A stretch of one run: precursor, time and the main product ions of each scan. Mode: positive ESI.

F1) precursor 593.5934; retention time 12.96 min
>60% | 310.310
25-60% | 311.310	327.332	593.599
5-25% | 190.901	309.322	328.338
<5% | 269.200	284.993	327.398	524.005	586.806

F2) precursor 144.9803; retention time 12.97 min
>60% | 121.966	144.981
5-25% | 85.037	119.977	120.964	121.917	122.956	123.962	131.964
<5% | 122.116	133.956

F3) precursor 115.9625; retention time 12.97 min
>60% | 115.963
25-60% | 74.937

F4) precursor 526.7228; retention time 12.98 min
>60% | 190.902
5-25% | 184.887	190.851	191.900	192.901	208.917	209.056	217.070	301.862	344.774	436.027	442.708	483.691	523.591

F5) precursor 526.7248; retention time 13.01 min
>60% | 190.900
5-25% | 188.909	208.875	208.896	210.918	240.876	297.031	299.356	301.854	358.815	439.324	522.510	523.596	524.850

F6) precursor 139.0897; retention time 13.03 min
>60% | 116.971
25-60% | 118.968	122.069
5-25% | 118.995

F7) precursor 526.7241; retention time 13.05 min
>60% | 190.902
5-25% | 80.946	190.869	191.032	191.903	192.939	208.913	226.955	232.917	292.821	442.742	468.854	482.958	523.602

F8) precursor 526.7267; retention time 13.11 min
>60% | 190.900
5-25% | 80.947	117.957	129.074	177.028	188.912	191.905	208.902	257.033	277.876	323.735	324.787	401.012	478.692

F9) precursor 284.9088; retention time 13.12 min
>60% | 261.895
25-60% | 116.967	238.878	251.909	279.903
5-25% | 176.083	216.920	228.894	230.873	233.897	237.139	240.884	243.895	246.901

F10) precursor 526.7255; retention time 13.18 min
>60% | 190.901
5-25% | 123.058	138.052	182.853	192.903	208.911	222.969	356.946	359.311	385.281	414.753	478.585	523.567	524.347

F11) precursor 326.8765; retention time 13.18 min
>60% | 261.895
25-60% | 90.977	210.880	251.907
5-25% | 158.966	220.881	224.864	238.873	242.078	253.905	263.883	279.907	281.909	302.919

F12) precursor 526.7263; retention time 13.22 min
>60% | 190.900
5-25% | 164.930	184.850	191.076	208.913	209.909	237.109	259.889	274.015	422.721	436.258	440.999	461.856	484.009

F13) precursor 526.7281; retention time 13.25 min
>60% | 190.901
5-25% | 101.057	107.967	191.894	206.910	208.918	288.056	318.935	358.825	360.786	361.934	432.031	460.798	490.691

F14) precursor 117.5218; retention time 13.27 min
>60% | 75.034	115.957

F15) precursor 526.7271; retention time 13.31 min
>60% | 190.900
5-25% | 82.945	152.069	156.996	190.838	190.870	191.902	192.950	208.914	218.875	222.076	242.840	256.906	336.785

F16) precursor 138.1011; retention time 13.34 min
>60% | 138.100
5-25% | 79.017	80.050	97.076	116.969	119.955	121.073

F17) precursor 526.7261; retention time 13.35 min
>60% | 190.900
5-25% | 117.959	191.899	192.898	195.055	204.059	208.911	302.950	305.799	310.319	332.876	357.975	358.817	525.121

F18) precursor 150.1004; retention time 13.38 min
>60% | 150.102
5-25% | 80.946	100.953	123.095

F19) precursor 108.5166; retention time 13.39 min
>60% | 78.997	88.004

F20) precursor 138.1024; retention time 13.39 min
>60% | 138.100
5-25% | 94.064	95.053	96.077	112.049	116.971	119.957
<5% | 122.079

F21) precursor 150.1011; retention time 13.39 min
>60% | 150.104
5-25% | 80.951	109.079	110.070	111.087

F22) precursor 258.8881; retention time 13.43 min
>60% | 90.976
5-25% | 133.978	157.029	163.103	176.041	190.964	201.122	217.093	223.169	231.062	241.121	243.062	257.112	257.267

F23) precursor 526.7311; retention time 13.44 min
>60% | 190.898
25-60% | 208.912
5-25% | 80.937	188.905	190.870	191.903	262.859	308.973	326.894	342.772	356.838	486.974	501.852	524.329

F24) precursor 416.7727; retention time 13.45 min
>60% | 80.947
5-25% | 82.945	84.081	90.973	158.963	182.014	203.017	204.066	208.911	248.853	283.836	312.305	349.178	378.829

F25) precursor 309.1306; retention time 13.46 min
>60% | 90.960	90.976	140.900	155.180	244.018	262.860	267.286	283.897	287.685	307.224
25-60% | 107.964	174.044	226.953	230.140

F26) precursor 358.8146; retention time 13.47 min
>60% | 190.900
5-25% | 81.059	107.961	176.120	190.052	191.900	244.844	245.852	290.958	310.833	314.142	335.012	357.140	357.252

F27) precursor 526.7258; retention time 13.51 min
>60% | 190.900
5-25% | 139.146	158.962	190.860	191.904	208.906	209.894	231.075	292.821	338.835	355.931	417.031	480.733	524.238

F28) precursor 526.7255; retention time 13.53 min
>60% | 190.898
5-25% | 107.971	115.957	158.967	184.890	184.980	189.072	190.859	208.911	226.956	296.015	357.204	385.107	480.728

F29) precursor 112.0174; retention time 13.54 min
>60% | 97.010
25-60% | 88.004	98.008	106.014
5-25% | 89.003	99.007	100.014	102.962	107.011	109.019	110.015
<5% | 87.982	94.068

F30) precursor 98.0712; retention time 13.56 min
>60% | 98.069
25-60% | 97.009	97.074
5-25% | 97.032	97.053

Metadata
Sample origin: Citrus sinensis
Mass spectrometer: maXis 4G
Preparation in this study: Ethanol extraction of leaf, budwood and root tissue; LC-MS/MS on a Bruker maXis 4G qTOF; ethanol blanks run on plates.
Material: Budwood
Setting: orchard grove
Extract: ethanol
Disease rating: 5
Genotype: rootstock Swingle
Strain: Valencia scion
Data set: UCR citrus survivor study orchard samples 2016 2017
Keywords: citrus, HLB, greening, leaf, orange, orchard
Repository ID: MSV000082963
